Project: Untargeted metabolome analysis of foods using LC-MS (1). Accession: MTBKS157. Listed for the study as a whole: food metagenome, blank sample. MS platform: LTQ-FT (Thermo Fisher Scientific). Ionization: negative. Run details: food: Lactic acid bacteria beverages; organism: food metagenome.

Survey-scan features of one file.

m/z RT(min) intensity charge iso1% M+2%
179.056 22.16 3.9e4 - - -
225.062 22.29 5.1e4 1 9 -
179.056 22.29 3.6e4 - - -
179.056 22.37 3.4e4 - - -
179.056 23.01 3.3e4 - - -
225.062 23.13 4.5e4 - - -
225.062 23.52 3.9e4 - - -
179.056 23.61 3.2e4 - - -
225.062 24.04 4.3e4 - - -
179.056 24.08 3.0e4 - - -
1179.367 24.22 1.2e5 1 46 19
1223.392 24.22 2.9e4 1 51 19
225.062 24.84 3.8e4 - - -
682.268 24.98 3.5e4 1 32 5
918.504 24.98 3.1e4 1 43 13
225.062 25.02 3.5e4 1 10 2
225.062 25.91 3.3e4 - - -
225.062 26.68 3.0e4 1 9 -
225.062 27.37 3.0e4 1 7 -
736.288 27.60 3.2e4 1 32 6
586.284 27.60 2.9e4 1 25 2
711.403 27.64 4.1e4 1 33 7
741.304 27.83 4.0e4 1 30 6
543.278 29.48 6.1e4 1 24 3
1124.536 29.57 7.0e4 1 54 18
575.304 29.66 9.2e4 1 22 4
773.367 29.84 4.9e4 1 29 7
962.482 29.89 1.1e5 1 45 13
686.372 30.07 9.3e4 1 29 4
800.429 30.38 3.9e5 1 35 6
924.896 30.38 1.2e5 2 88 -
654.310 30.47 3.2e4 1 29 -
924.895 31.38 4.6e5 2 86 -
678.346 31.38 3.3e4 1 32 6
779.348 31.42 4.4e4 2 72 -
654.309 31.69 1.7e5 1 26 4
924.897 31.78 1.0e5 2 86 -
1078.495 31.78 5.3e4 1 54 16
1327.650 31.82 6.8e4 1 72 29
1002.452 31.87 9.1e4 1 43 12
779.348 32.14 9.4e4 2 76 -
916.442 32.28 3.4e4 1 39 13
1102.588 32.38 4.0e4 1 56 16
924.897 32.47 4.8e4 2 92 -
1078.494 32.57 1.8e5 1 51 16
645.309 32.62 5.7e4 1 26 3
754.388 32.71 6.0e4 1 31 7
506.225 32.75 4.8e4 1 24 -
768.377 32.80 3.2e4 1 35 8
626.399 32.80 2.9e4 1 26 -
1102.587 32.84 1.2e5 1 53 17
779.348 32.84 4.0e4 2 71 -
945.902 32.84 3.2e4 2 88 -
916.441 32.98 1.5e5 1 43 11
621.252 33.11 4.8e4 1 24 4
506.225 33.25 2.1e5 1 20 2
940.535 33.29 1.7e5 1 46 11
779.348 33.33 3.3e4 2 86 -
754.387 33.38 4.1e5 1 35 6
755.441 33.52 4.0e4 1 32 5
994.569 33.52 3.4e4 1 49 12
1283.614 33.61 3.3e4 1 57 23
1000.495 33.74 6.5e4 1 43 12
1080.462 33.74 3.6e4 1 46 15
778.481 33.97 1.0e6 1 40 7
1155.628 33.97 3.2e4 1 57 19
782.333 34.09 3.9e4 1 30 7
1110.504 34.18 1.7e5 1 49 14
982.485 34.28 1.0e5 1 46 13
754.388 34.36 4.9e4 1 36 7
1054.495 34.36 3.5e4 1 56 15
993.572 34.50 1.8e5 1 51 14
1080.605 34.50 4.4e4 1 54 18
913.499 34.67 5.0e4 1 36 11
903.478 34.81 9.3e4 1 35 8
751.290 34.85 1.2e5 1 26 5
698.815 35.17 3.1e4 2 62 -
723.835 35.27 4.4e4 2 70 -
896.436 35.40 6.2e4 1 36 11
1028.526 35.40 4.2e4 1 48 14
1124.573 35.55 5.8e4 1 57 17
917.392 35.59 6.1e4 2 86 -
696.392 35.69 6.9e4 1 31 6
810.435 35.78 3.6e4 1 38 8
781.348 35.78 3.1e4 2 73 -
755.336 36.10 4.4e4 1 33 7
1154.530 36.14 3.9e5 1 52 16
938.458 36.19 7.0e4 1 42 10
700.323 36.19 3.6e4 2 73 -
683.818 36.46 4.2e4 2 67 -
853.442 36.54 2.1e5 1 37 8
619.297 36.57 9.8e4 2 56 -
1239.605 36.57 5.6e4 1 64 26
995.469 36.65 1.1e5 1 24 6
995.447 36.65 5.7e4 1 24 11
740.385 36.65 4.3e4 1 25 7
252.088 36.65 3.5e4 1 14 -
754.304 36.69 1.3e5 1 27 -
995.503 36.73 6.2e6 1 52 16
497.249 36.73 4.3e5 - - -
1049.426 36.73 5.7e4 1 42 19
656.326 36.81 1.2e5 1 27 4
1085.039 36.81 4.6e4 2 137 -
977.481 36.81 4.0e4 1 41 13
589.320 36.86 3.3e4 1 28 -
677.792 36.93 8.4e4 2 55 -
1356.593 36.93 4.1e4 1 60 25
684.357 37.14 3.6e4 1 29 9
854.424 37.23 9.2e5 1 41 8
811.420 37.23 7.4e4 1 37 8
824.415 37.23 5.7e4 1 31 7
767.313 37.28 3.4e4 1 38 -
865.420 37.28 3.0e4 1 39 9
1269.558 37.44 5.1e5 1 61 22
634.276 37.44 2.0e5 - - -
1124.546 37.55 3.0e5 1 49 15
561.770 37.55 1.7e5 2 48 -
1053.487 37.55 1.1e5 1 47 15
965.494 37.68 3.1e5 1 46 13
996.488 37.79 2.9e5 1 48 12
497.741 37.79 5.2e4 - - -
1323.680 37.83 1.3e5 1 58 -
1139.559 37.83 5.2e4 1 58 19
661.335 37.90 7.2e5 2 61 -
661.827 38.11 1.9e5 2 55 -
1324.664 38.11 6.5e4 1 67 31
855.848 38.11 5.9e4 2 76 -
818.425 38.28 2.1e5 1 32 6
583.309 38.32 1.2e5 1 26 3
1094.537 38.32 6.1e4 1 51 17
976.545 38.50 1.7e5 1 47 11
939.442 38.59 8.1e4 1 43 12
857.414 38.68 1.6e5 2 80 -
1293.670 38.72 1.8e5 1 74 28
646.331 38.72 7.0e4 2 62 -
890.444 38.76 5.5e4 1 44 9
693.794 38.94 1.3e5 2 61 -
942.935 38.94 6.2e4 1 51 6
1388.601 38.94 4.4e4 1 71 27
682.377 39.08 7.1e4 1 32 5
776.387 39.12 1.8e5 2 72 -
824.334 39.16 8.6e4 1 34 6
943.425 39.20 2.6e5 2 95 -
975.471 39.43 1.8e5 1 44 9
996.499 39.43 3.7e4 1 44 14
744.367 39.66 2.9e4 1 35 9
657.324 39.80 2.4e5 1 30 5
597.307 39.88 6.5e4 2 56 -
751.325 39.92 7.7e5 2 77 -
1195.622 39.92 9.1e4 1 61 22
603.335 40.03 5.0e5 1 23 3
729.339 40.21 3.7e4 1 28 6
794.841 40.43 3.8e5 2 79 -
746.372 40.51 1.3e6 1 37 7
1040.941 40.51 1.2e5 2 99 -
763.832 40.64 3.6e4 2 72 -
609.373 40.69 4.5e4 1 28 4
1198.552 40.73 2.4e5 1 58 18
903.469 40.73 9.5e4 1 40 9
959.913 40.91 1.2e5 2 100 -
787.329 41.05 1.1e5 1 36 8
1173.544 41.09 5.6e4 1 56 19
789.425 41.09 3.6e4 1 37 -
843.369 41.14 3.3e4 2 88 -
878.886 41.33 5.2e6 2 88 -
1036.503 41.33 2.5e5 1 49 13
878.859 41.37 7.4e4 1 21 3
905.846 41.37 4.9e4 2 76 -
770.849 41.57 1.8e5 2 74 -
1077.593 41.61 2.8e5 1 57 15
880.381 41.68 5.0e4 1 10 -
874.448 41.80 9.9e5 1 44 8
1090.525 41.80 3.8e4 1 56 18
1217.620 41.97 1.6e5 1 65 21
1088.579 42.06 4.9e4 1 58 19
753.413 42.10 5.7e5 1 32 5
761.844 42.20 3.3e4 2 69 -
1251.654 42.29 2.9e4 1 72 29
1005.941 42.38 3.0e4 2 91 -
713.827 42.42 1.9e5 2 68 -
1428.665 42.42 1.3e5 1 74 34
1458.761 42.60 1.8e5 1 79 33
1338.683 42.64 5.0e5 1 86 36
1296.709 43.07 1.7e5 1 75 31
941.492 43.11 5.4e4 1 40 -
904.452 43.15 3.0e5 2 97 -
881.451 43.15 2.3e5 2 103 -
947.489 43.15 6.0e4 2 112 -
942.477 43.24 4.6e4 1 47 11
1339.670 43.38 3.7e4 1 88 31
1168.030 43.54 5.7e4 2 129 -
1134.652 43.59 5.3e5 1 61 18
785.419 43.63 9.3e4 1 36 -
976.545 43.71 1.1e6 1 54 15
1155.566 43.89 1.6e5 1 54 17
1107.562 43.93 2.4e5 1 66 21
881.944 43.97 2.2e5 2 96 -
1087.005 44.11 4.2e4 2 116 -
671.351 44.16 3.5e4 1 30 5
804.392 44.43 1.0e6 1 45 10
1005.979 44.56 1.0e5 2 108 -
566.282 44.60 1.2e6 1 26 3
900.390 44.74 3.5e4 2 91 -
1023.549 45.20 1.1e6 1 57 17
1098.560 45.25 2.2e5 1 62 18
1063.493 45.35 1.1e5 2 111 -
1039.493 45.43 5.5e4 1 60 21
1149.680 45.47 6.7e5 1 66 19
1185.658 45.47 1.6e5 1 69 46
1195.682 45.51 2.8e6 1 69 26
1212.677 45.51 7.9e4 1 64 26
1239.713 45.51 6.9e4 1 54 19
807.454 45.51 4.8e4 1 40 8
1389.131 45.55 5.3e4 2 161 -
1269.658 45.73 7.2e4 1 67 25
1267.601 45.73 3.0e4 1 71 -
972.538 45.81 7.2e5 1 50 12
1224.060 45.81 3.4e4 2 124 -
800.504 45.91 1.0e5 1 39 8
1308.103 45.95 2.8e5 2 137 -
1142.660 45.95 5.9e4 1 64 18
1082.589 46.04 6.9e4 1 58 20
925.445 46.08 2.2e5 1 52 12
1203.688 46.22 9.5e4 1 67 27
1015.528 46.57 5.3e4 1 56 14
1041.645 46.86 1.3e5 1 56 17
1211.644 46.94 2.1e5 1 74 26
1201.641 46.98 2.8e5 1 63 23
746.354 47.01 3.4e5 1 33 5
1298.675 47.16 3.3e6 1 83 33
1299.622 47.20 9.0e4 1 25 -
897.460 47.34 1.3e5 2 101 -
723.371 47.47 3.9e4 1 37 10
1364.701 47.57 1.1e5 1 77 33
861.940 47.75 5.8e4 2 91 -
1201.673 47.75 3.6e4 1 62 20
939.020 48.05 6.7e4 2 112 -
962.020 48.05 2.9e4 2 108 -
1299.661 48.14 1.3e5 1 76 31
1025.576 48.28 1.3e5 1 52 14
863.434 48.32 3.6e4 1 41 10
1280.669 48.47 5.4e4 1 74 29
903.461 48.67 8.3e4 1 47 12
1253.658 48.85 3.5e5 1 70 25
1353.695 48.90 6.0e4 1 75 37
966.470 49.26 1.4e6 1 57 15
827.951 49.51 5.7e4 2 95 -
1314.758 49.67 9.0e4 1 72 30
889.462 49.71 1.9e6 2 102 -
867.450 49.71 1.0e5 2 87 -
907.450 49.71 5.3e4 2 97 -
838.414 49.87 6.2e4 1 44 10
1332.667 50.55 4.3e4 1 70 28
880.484 50.65 5.4e4 2 95 -
1409.710 51.51 2.9e4 1 73 33
1369.237 51.55 7.2e4 2 145 -
1050.528 51.69 2.7e5 1 58 18
563.251 51.84 4.6e4 1 28 4
1156.621 51.98 2.3e5 2 141 -
1360.258 52.28 4.3e4 2 154 -
930.511 52.32 1.5e5 1 48 9
1093.573 52.61 2.3e5 1 57 18
1418.780 53.48 7.2e4 2 164 -
908.417 55.18 4.4e5 1 51 12
687.322 56.33 1.4e6 1 35 7
677.294 56.33 1.9e5 1 31 30
641.318 56.33 1.9e5 1 34 5
704.313 56.33 9.5e4 1 31 6
479.265 56.33 8.9e4 1 23 2
731.350 56.33 3.7e4 1 35 10
1008.553 56.42 5.0e4 1 48 14
729.333 61.24 3.1e4 1 35 8
251.071 73.03 2.8e6 - - -
251.073 73.11 3.6e4 - - -
251.071 73.14 3.1e6 1 10 1
1060.217 73.14 2.5e5 1 70 26
854.144 73.14 7.1e4 1 62 13
844.115 73.14 4.8e4 1 51 20
503.150 73.18 5.5e4 1 42 -
251.071 73.21 3.2e6 1 9 1
252.075 73.54 5.5e4 - - -
251.071 73.67 1.8e5 - - -
251.071 74.16 5.3e4 - - -
297.243 90.60 4.8e4 1 15 -
480.970 94.79 3.5e4 1 9 -
784.449 97.94 3.6e4 1 42 74
265.148 100.18 3.0e4 1 11 4
407.266 100.77 3.2e4 - - -
407.266 101.03 3.5e4 - - -
530.968 101.17 3.4e4 - - -
407.266 101.70 3.7e4 - - -
253.254 101.70 3.1e4 1 15 -
315.254 101.79 6.8e4 1 16 2
723.528 101.79 3.4e4 1 36 7
253.254 101.83 3.3e4 1 14 -
299.259 101.92 4.5e4 - - -
299.259 102.33 9.7e4 1 17 -
299.259 102.59 1.4e5 1 17 1
707.533 102.64 5.8e4 1 39 11
453.271 103.10 6.5e4 1 16 5
443.243 103.33 6.0e4 1 18 34
407.266 103.33 5.5e4 - - -
336.859 105.17 8.0e5 1 3 1
628.719 105.17 6.1e5 1 11 7
482.789 105.17 4.8e5 1 8 4
774.650 105.17 2.0e5 1 18 15
626.725 105.17 1.3e5 1 35 3
480.795 105.17 7.4e4 1 36 2
334.864 105.17 6.2e4 1 8 5
920.582 105.17 6.1e4 1 27 21
772.655 105.17 5.4e4 1 44 -
554.720 105.17 5.2e4 1 4 7
190.928 105.17 4.2e4 1 7 -
700.651 105.17 4.1e4 1 16 9
1066.513 105.17 3.0e4 1 35 26
190.929 105.24 4.4e4 1 6 -
